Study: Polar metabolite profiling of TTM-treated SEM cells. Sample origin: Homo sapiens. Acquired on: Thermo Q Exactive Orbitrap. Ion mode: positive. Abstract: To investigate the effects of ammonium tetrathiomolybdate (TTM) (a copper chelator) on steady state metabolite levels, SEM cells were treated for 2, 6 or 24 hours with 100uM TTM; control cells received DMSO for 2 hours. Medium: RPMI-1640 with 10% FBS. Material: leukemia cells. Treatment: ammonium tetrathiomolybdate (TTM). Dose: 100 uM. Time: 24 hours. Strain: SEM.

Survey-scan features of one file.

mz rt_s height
402.104 489 3.3e5
147.077 489 3.2e5
333.130 489 3.2e5
372.093 489 3.1e5
345.130 489 2.8e5
138.092 489 2.8e5
176.056 489 2.8e5
505.099 489 2.6e5
438.125 489 2.6e5
339.121 489 2.5e5
213.051 489 2.3e5
193.134 489 2.0e5
263.088 489 1.9e5
471.128 490 7.7e5
110.024 490 6.2e5
666.134 490 5.6e5
246.061 490 5.6e5
348.093 490 5.2e5
159.158 490 4.8e5
326.109 490 4.1e5
287.124 490 3.3e5
207.098 490 3.0e5
159.150 490 2.9e5
400.126 490 2.7e5
230.141 490 2.7e5
370.115 490 2.4e5
470.131 491 2.9e5
335.098 491 2.0e5
302.054 493 5.3e5
332.076 493 3.5e5
356.120 493 2.9e5
314.088 494 8.6e5
158.093 494 7.8e5
287.077 494 5.5e5
179.082 494 5.3e5
424.147 494 3.6e5
368.156 494 2.9e5
144.139 494 2.8e5
191.103 494 2.6e5
355.115 494 2.5e5
197.093 494 2.3e5
445.147 494 1.8e5
253.082 495 3.3e5
305.088 495 3.3e5
269.066 495 3.2e5
285.061 495 2.6e5
304.067 495 2.5e5
331.045 495 2.4e5
239.067 495 2.4e5
286.057 495 2.1e5
254.088 495 2.0e5
161.056 495 1.9e5
319.024 497 6.1e5
299.088 497 5.6e5
147.041 497 5.5e5
329.099 497 3.9e5
196.074 497 3.9e5
325.032 497 3.7e5
296.077 497 2.6e5
415.136 497 2.6e5
193.091 497 2.5e5
157.134 497 2.3e5
236.114 497 2.2e5
448.052 499 6.6e5
336.054 499 6.4e5
719.060 499 6.1e5
345.081 499 5.8e5
497.062 499 5.2e5
177.044 499 5.0e5
342.045 499 4.2e5
442.061 499 3.9e5
287.045 499 3.1e5
450.050 499 2.4e5
303.091 499 2.1e5
137.071 499 1.5e5
499.059 500 7.1e5
501.056 500 5.4e5
179.041 500 5.0e5
285.048 500 4.8e5
391.055 500 4.7e5
247.141 500 4.4e5
326.126 500 4.3e5
321.130 500 4.3e5
393.052 500 4.2e5
283.051 500 3.2e5
305.107 500 2.6e5
707.078 500 2.5e5
359.040 500 2.2e5
503.053 500 2.2e5
153.091 501 7.6e5
220.095 501 3.7e5
202.091 501 3.3e5
265.104 501 2.6e5
363.122 501 2.2e5
174.998 501 2.0e5
316.115 501 2.0e5
266.124 502 3.4e5
354.084 502 3.3e5
346.076 502 1.9e5
340.125 504 6.5e5
136.061 504 2.8e5
433.097 504 2.8e5
193.134 504 1.6e5
296.133 504 1.5e5
285.109 505 7.1e5
446.131 505 3.9e5
371.109 505 3.5e5
263.124 505 3.1e5
281.077 505 2.3e5
116.144 505 2.3e5
189.051 505 2.1e5
287.125 505 2.0e5
167.035 505 1.8e5
357.082 505 1.7e5
343.065 505 1.5e5
228.051 506 5.6e5
403.086 506 4.6e5
566.001 506 3.3e5
287.088 508 7.8e5
216.099 508 2.1e5
231.048 509 2.9e5
145.170 509 1.8e5
387.091 509 1.5e5
312.072 509 1.4e5
332.147 510 1.7e5
385.125 510 1.3e5
330.131 513 1.7e5
499.218 514 5.5e5
462.363 514 1.7e5
295.212 514 1.6e5
106.087 515 4.2e5
144.175 515 2.1e5
416.999 515 2.0e5
421.337 515 2.0e5
245.064 515 1.9e5
255.059 515 1.8e5
336.026 515 1.6e5
331.003 515 1.4e5
328.105 516 8.1e5
143.082 516 6.6e5
74.060 516 5.7e5
113.071 516 5.6e5
107.066 517 7.2e5
112.095 517 1.8e5
316.164 517 1.7e5
114.111 517 1.7e5
78.067 518 5.2e5
333.061 518 3.6e5
251.125 518 3.6e5
197.056 518 3.5e5
326.109 518 1.9e5
124.073 518 1.7e5
396.151 518 1.5e5
261.058 520 7.9e5
125.000 520 7.6e5
135.096 520 6.4e5
259.108 520 6.2e5
395.017 520 6.0e5
205.083 520 5.8e5
182.045 520 5.3e5
355.024 520 3.5e5
432.145 520 3.4e5
274.112 520 3.0e5
386.147 520 3.0e5
304.114 520 2.9e5
123.100 520 2.6e5
460.148 520 2.5e5
191.165 520 2.2e5
294.110 520 2.1e5
133.063 520 2.1e5
327.109 520 2.0e5
256.103 520 1.9e5
323.109 520 1.6e5
246.061 520 1.6e5
120.045 520 1.5e5
484.168 520 1.5e5
378.141 520 1.3e5
198.040 521 8.0e5
159.077 521 7.3e5
280.093 521 6.5e5
379.031 521 5.2e5
374.076 521 5.2e5
378.104 521 4.9e5
362.075 521 4.8e5
305.068 521 3.7e5
149.045 521 3.3e5
397.042 521 3.1e5
392.087 521 3.0e5
470.064 521 2.4e5
426.126 521 2.2e5
416.003 521 1.6e5
284.098 521 1.4e5
357.120 522 6.0e5
379.045 522 3.7e5
385.053 522 2.4e5
410.990 522 2.4e5
333.066 522 2.3e5
475.020 522 2.2e5
433.147 522 1.9e5
98.984 522 1.8e5
